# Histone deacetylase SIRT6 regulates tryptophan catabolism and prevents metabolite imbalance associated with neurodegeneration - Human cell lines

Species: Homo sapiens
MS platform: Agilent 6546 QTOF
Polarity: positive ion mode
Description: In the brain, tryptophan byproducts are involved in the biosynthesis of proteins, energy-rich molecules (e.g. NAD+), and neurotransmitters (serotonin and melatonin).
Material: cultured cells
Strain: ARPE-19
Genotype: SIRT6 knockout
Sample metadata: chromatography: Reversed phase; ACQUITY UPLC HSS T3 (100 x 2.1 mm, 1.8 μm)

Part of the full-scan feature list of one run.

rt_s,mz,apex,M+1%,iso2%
440,404.148,3.2e4,-,-
440,167.068,3.0e4,-,-
440,225.073,2.2e4,-,-
440,472.119,1.9e4,-,-
441,334.139,8.2e4,-,-
441,588.952,6.4e4,82,-
441,320.123,6.0e4,-,-
441,346.196,4.4e4,-,-
441,398.135,3.3e4,-,-
441,280.960,3.2e4,-,-
441,376.153,3.1e4,-,-
441,156.042,3.0e4,-,-
441,467.195,2.7e4,-,-
441,297.129,1.9e4,-,-
441,578.920,1.7e4,-,-
444,158.003,7.5e4,-,-
444,407.188,6.8e4,17,-
444,73.065,5.1e4,-,-
444,217.154,3.9e4,-,-
444,477.229,3.0e4,-,-
444,402.233,2.2e4,-,-
444,320.160,1.9e4,-,-
445,614.289,1.2e5,69,-
445,262.110,1.0e5,-,-
445,378.215,5.9e4,-,-
445,192.065,5.5e4,-,-
445,281.096,3.9e4,-,-
445,625.279,3.5e4,59,-
445,115.075,2.6e4,-,-
445,193.143,1.8e4,-,-
445,607.921,1.8e4,-,-
445,292.102,1.8e4,-,-
446,215.125,1.2e5,12,-
446,379.197,3.3e4,-,-
446,244.657,2.9e4,-,-
446,950.935,2.1e4,-,-
446,145.049,1.9e4,-,-
446,634.293,1.7e4,-,-
448,399.127,5.8e4,-,-
448,415.253,4.9e4,-,-
448,379.222,4.8e4,41,-
448,453.209,3.1e4,-,-
448,172.006,2.9e4,-,-
448,80.948,2.6e4,-,-
448,143.070,2.5e4,-,-
448,374.178,2.1e4,-,-
448,217.104,1.9e4,-,-
449,61.007,5.1e4,-,-
449,321.987,4.7e4,-,-
449,378.164,3.1e4,-,-
449,83.060,1.9e4,-,-
450,410.104,1.1e5,36,-
450,691.326,6.8e4,63,-
450,243.133,6.0e4,-,-
450,267.167,2.5e4,-,-
450,290.195,2.4e4,-,-
450,236.163,2.3e4,-,-
450,102.055,2.1e4,-,-
450,143.039,2.1e4,-,-
450,702.316,2.0e4,80,-
451,178.086,4.1e4,-,-
451,304.211,2.6e4,-,-
451,239.236,2.4e4,-,-
451,183.086,2.3e4,-,-
451,385.244,2.2e4,-,-
451,301.975,1.9e4,-,-
451,110.020,1.9e4,-,-
453,213.032,4.8e4,-,-
453,211.144,4.5e4,-,-
453,334.139,4.3e4,-,-
453,203.139,3.1e4,-,-
453,235.014,3.0e4,-,-
453,218.078,1.9e4,-,-
454,444.125,1.1e5,-,-
454,160.133,1.1e5,-,-
454,756.411,9.7e4,45,11
454,451.214,5.1e4,-,-
454,378.710,5.0e4,40,-
454,329.149,4.8e4,-,-
454,461.253,4.8e4,-,-
454,342.238,3.6e4,-,-
454,521.255,3.2e4,-,-
454,287.146,2.9e4,-,-
454,446.258,2.3e4,-,-
454,167.033,2.0e4,-,-
454,251.136,1.9e4,-,-
454,149.023,1.8e4,-,-
455,368.676,5.6e4,40,-
455,325.161,4.2e4,-,-
455,205.068,3.7e4,-,-
455,558.275,2.1e4,-,-
456,476.305,1.2e5,24,-
456,105.033,8.9e4,-,-
456,633.395,6.3e4,36,-
456,281.096,4.1e4,-,-
456,161.034,3.8e4,-,-
456,317.202,3.6e4,44,-
456,459.279,3.6e4,-,-
456,601.333,2.9e4,40,-
456,497.234,2.5e4,-,-
456,330.238,2.1e4,-,-
456,72.081,2.1e4,-,-
456,561.239,2.0e4,-,-
456,261.087,2.0e4,-,-
456,289.139,1.8e4,-,-
458,279.170,9.0e4,18,-
458,251.125,8.2e4,-,-
458,343.129,7.5e4,-,-
458,690.976,5.8e4,21,-
458,267.042,3.5e4,-,-
458,403.188,2.8e4,-,-
458,191.008,2.7e4,-,-
458,253.068,2.4e4,-,-
458,153.052,2.3e4,-,-
458,242.060,2.1e4,-,-
458,327.079,1.9e4,-,-
459,367.669,8.0e4,33,-
459,297.087,5.5e4,-,-
459,275.106,3.5e4,-,-
459,187.060,2.7e4,-,-
459,304.165,2.6e4,-,-
459,209.042,2.0e4,-,-
459,370.486,1.9e4,-,-
459,353.116,1.7e4,-,-
460,379.069,1.0e5,22,-
460,373.061,9.4e4,-,-
460,691.185,8.2e4,-,-
460,335.362,5.3e4,-,-
460,895.011,2.1e4,-,-
461,111.117,5.4e4,-,-
461,565.282,3.4e4,-,-
461,380.179,2.5e4,-,-
461,425.275,2.3e4,-,-
461,360.191,1.9e4,-,-
461,129.127,1.8e4,-,-
461,465.193,1.8e4,-,-
463,495.240,3.9e4,-,-
463,118.094,3.5e4,-,-
463,615.828,2.2e4,-,-
463,302.149,1.9e4,-,-
463,160.096,1.9e4,-,-
463,445.494,1.7e4,-,-
463,104.070,1.7e4,-,-
464,520.331,8.5e4,-,-
464,243.133,7.7e4,-,-
464,280.153,4.1e4,-,-
464,267.131,2.4e4,-,-
465,289.100,7.9e4,-,-
465,133.105,2.1e4,-,-
465,414.224,1.7e4,-,-
466,229.104,8.8e4,-,-
466,274.110,7.1e4,-,-
466,241.109,6.6e4,22,-
466,220.063,4.0e4,-,-
466,209.078,3.5e4,-,-
466,91.504,2.8e4,-,-
466,104.107,1.9e4,-,-
466,204.123,1.8e4,-,-
468,302.196,8.6e4,20,-
468,264.195,6.3e4,-,-
468,150.127,5.1e4,-,-
468,609.308,3.5e4,-,-
468,125.986,2.6e4,-,-
468,302.206,2.4e4,-,-
468,151.035,2.2e4,-,-
469,258.115,4.0e4,20,-
470,569.313,1.3e5,-,-
470,73.532,7.8e4,-,-
470,136.075,7.3e4,-,-
470,564.357,5.9e4,-,-
470,398.819,4.5e4,54,-
470,275.102,3.6e4,-,-
470,156.042,3.4e4,-,-
470,360.212,2.8e4,30,32
470,539.266,2.8e4,-,-
470,374.228,2.8e4,-,-
470,158.961,2.7e4,-,-
470,296.151,2.4e4,-,-
470,359.228,2.0e4,-,-
470,239.136,1.9e4,-,-
471,606.919,9.5e4,-,-
471,475.324,8.9e4,-,-
471,173.164,3.0e4,-,-
471,730.373,1.9e4,-,-
471,126.022,1.9e4,-,-
471,111.020,1.9e4,-,-
473,89.507,1.5e5,-,-
473,584.500,3.3e4,-,-
473,167.012,3.1e4,-,-
473,584.701,2.8e4,-,-
473,934.969,2.2e4,-,-
473,65.012,2.1e4,-,-
473,584.299,2.0e4,-,-
473,584.901,1.9e4,-,-
474,199.094,1.3e5,-,-
474,570.348,4.7e4,-,-
474,653.334,2.9e4,-,-
474,101.059,2.4e4,-,-
474,162.112,2.3e4,-,-
474,253.141,2.1e4,-,-
474,194.117,2.1e4,-,-
474,935.040,1.8e4,-,-
475,196.094,9.5e4,-,-
475,197.078,5.0e4,-,-
475,80.948,3.1e4,-,-
475,128.107,2.6e4,-,-
476,819.147,1.0e5,-,-
476,819.047,9.8e4,-,-
476,818.946,8.7e4,-,-
476,744.680,8.6e4,-,-
476,744.770,7.9e4,-,-
476,819.247,7.6e4,-,-
476,744.862,7.2e4,-,-
476,744.588,6.9e4,-,-
476,613.339,6.1e4,-,-
476,744.953,5.2e4,-,-
476,909.716,4.6e4,184,-
476,819.448,4.0e4,-,-
476,318.164,3.5e4,-,-
476,745.043,3.2e4,-,-
476,682.790,3.1e4,-,-
476,608.384,3.1e4,-,-
476,879.858,3.0e4,-,-
476,818.745,2.9e4,-,-
476,682.706,2.9e4,-,-
476,682.624,2.7e4,76,-
476,819.547,2.4e4,-,-
476,909.607,2.3e4,54,-
476,323.146,2.1e4,-,-
476,910.495,2.1e4,-,-
478,779.609,1.5e5,-,-
478,857.469,1.4e5,-,-
478,779.701,1.2e5,-,-
478,857.570,1.2e5,-,-
478,779.427,1.1e5,-,-
478,952.408,9.6e4,102,-
478,779.792,9.0e4,-,-
478,779.336,8.2e4,-,-
478,714.559,7.7e4,90,-
478,188.128,7.2e4,-,-
478,868.367,7.0e4,81,-
478,909.827,6.9e4,-,-
478,857.168,6.8e4,136,-
478,846.065,5.8e4,-,-
478,845.965,5.8e4,-,-
478,769.333,5.5e4,-,-
478,818.846,5.3e4,107,-
478,744.497,4.9e4,-,-
478,714.475,4.9e4,166,-
478,910.273,4.8e4,-,-
478,705.139,4.2e4,-,-
478,779.973,4.2e4,-,-
478,170.117,3.5e4,-,-
478,845.764,3.2e4,132,-
478,939.738,3.1e4,124,-
478,769.515,3.0e4,-,-
478,715.060,3.0e4,-,-
478,659.748,2.9e4,-,-
478,659.670,2.7e4,-,-
478,659.902,2.6e4,-,-
478,780.064,2.6e4,-,-
478,857.068,2.6e4,-,-
478,744.405,2.5e4,-,-
478,939.626,2.5e4,166,-
478,682.874,2.4e4,-,-
478,225.110,2.4e4,-,-
478,659.979,2.3e4,-,-
478,859.768,2.2e4,-,-
478,859.566,2.2e4,-,-
478,664.407,2.1e4,-,-
478,768.391,2.0e4,-,-
478,955.075,2.0e4,-,-
478,832.507,1.8e4,-,-
479,766.854,1.6e5,-,-
479,766.622,1.5e5,-,-
479,830.424,1.5e5,80,-
479,779.518,1.5e5,-,-
479,857.369,1.4e5,-,-
479,830.341,1.2e5,110,-
479,905.916,1.2e5,-,-
479,996.407,1.2e5,-,-
479,906.007,1.2e5,-,-
479,996.507,1.2e5,-,-
479,905.825,1.2e5,-,-
479,712.079,1.1e5,-,-
479,766.546,1.1e5,-,-
479,952.520,1.1e5,-,-
479,711.936,1.1e5,-,-
479,857.269,1.1e5,53,-
479,712.007,1.1e5,-,-
479,906.098,1.1e5,-,-
479,714.726,1.0e5,-,-
479,712.151,1.0e5,-,-
479,996.608,1.0e5,-,-
479,714.642,1.0e5,-,-
479,996.307,9.8e4,-,-
479,830.841,8.1e4,-,-
479,906.189,8.1e4,-,-
479,767.008,7.9e4,-,-
479,766.468,7.8e4,-,-
479,952.854,7.7e4,-,-
479,996.206,7.7e4,103,-
479,712.222,7.5e4,-,-
479,711.865,7.3e4,64,-
479,830.257,7.1e4,230,-
479,769.241,6.7e4,-,-
479,779.882,6.6e4,-,-
479,767.085,6.6e4,-,-
479,769.151,6.6e4,-,-
479,769.060,6.0e4,-,-
479,705.222,5.7e4,-,-
479,952.307,5.6e4,192,-
479,996.807,5.6e4,-,-
479,664.608,5.6e4,-,-
479,905.643,5.4e4,-,-
479,664.675,5.4e4,-,-
479,664.741,5.2e4,-,-
479,845.865,5.1e4,-,-
479,664.541,4.9e4,-,-
479,711.793,4.8e4,132,-
479,996.107,4.7e4,-,-
479,857.871,4.6e4,-,-
479,846.165,4.6e4,-,-
479,769.424,4.6e4,-,-
479,705.055,4.5e4,66,-
479,906.371,4.4e4,-,-
479,714.976,4.3e4,-,-
479,939.849,3.9e4,-,-
479,996.907,3.9e4,-,-
479,767.162,3.8e4,-,-
479,830.173,3.7e4,-,-
479,768.968,3.4e4,-,-
479,659.824,3.4e4,-,-
479,664.474,3.3e4,100,-
479,779.245,3.2e4,-,-
479,766.391,3.0e4,-,-
479,664.875,2.8e4,-,-
479,704.971,2.8e4,162,-
479,906.461,2.6e4,-,-
479,940.182,2.6e4,-,-
479,781.607,2.4e4,-,-
479,905.552,2.4e4,-,-
479,846.366,2.3e4,-,-
479,859.668,2.3e4,-,-
479,832.339,2.2e4,-,-
479,832.255,2.1e4,-,-
479,714.391,2.1e4,-,-
479,859.466,2.1e4,-,-
479,953.186,1.9e4,-,-
479,768.468,1.9e4,-,-
479,767.239,1.9e4,-,-
479,768.544,1.8e4,-,-
479,907.914,1.8e4,-,-
480,766.931,1.3e5,-,-
480,761.192,1.1e5,-,-
480,905.734,8.0e4,-,-
480,906.280,5.6e4,-,-
480,344.254,2.6e4,-,-
480,997.007,2.5e4,-,-
481,696.246,5.3e4,-,-
481,696.365,3.9e4,-,-
481,241.108,3.7e4,-,-
481,739.447,3.4e4,136,-
481,790.544,3.1e4,-,-
481,996.004,2.3e4,-,-
483,788.878,1.5e5,-,-
483,910.088,1.5e5,-,-
483,910.242,1.4e5,-,-
483,789.011,1.4e5,-,-
483,788.811,1.4e5,75,-
483,910.011,1.3e5,-,-
483,910.319,1.3e5,-,-
483,845.011,1.2e5,73,-
483,910.395,1.1e5,-,-
483,909.936,9.9e4,-,-
483,739.698,9.7e4,-,-
483,788.744,9.5e4,138,-
483,985.844,9.4e4,-,-
483,739.761,9.1e4,-,-
483,739.636,8.4e4,-,-
483,739.574,7.9e4,-,-
483,844.939,7.7e4,161,-
483,669.352,7.6e4,-,-
483,986.095,7.2e4,-,-
483,845.583,7.2e4,45,-
483,739.824,7.0e4,-,-
483,789.212,6.9e4,-,-
483,669.603,6.6e4,-,-
483,985.677,6.2e4,146,-
483,739.510,6.0e4,45,-
483,788.677,5.7e4,-,-
483,739.887,5.5e4,-,-
483,911.776,5.1e4,-,-
483,845.656,5.0e4,68,-
483,789.279,5.0e4,73,-
483,696.305,4.8e4,-,-
483,696.187,4.5e4,-,-
483,846.723,4.0e4,-,-
483,985.593,3.9e4,252,-
483,790.343,3.7e4,-,-
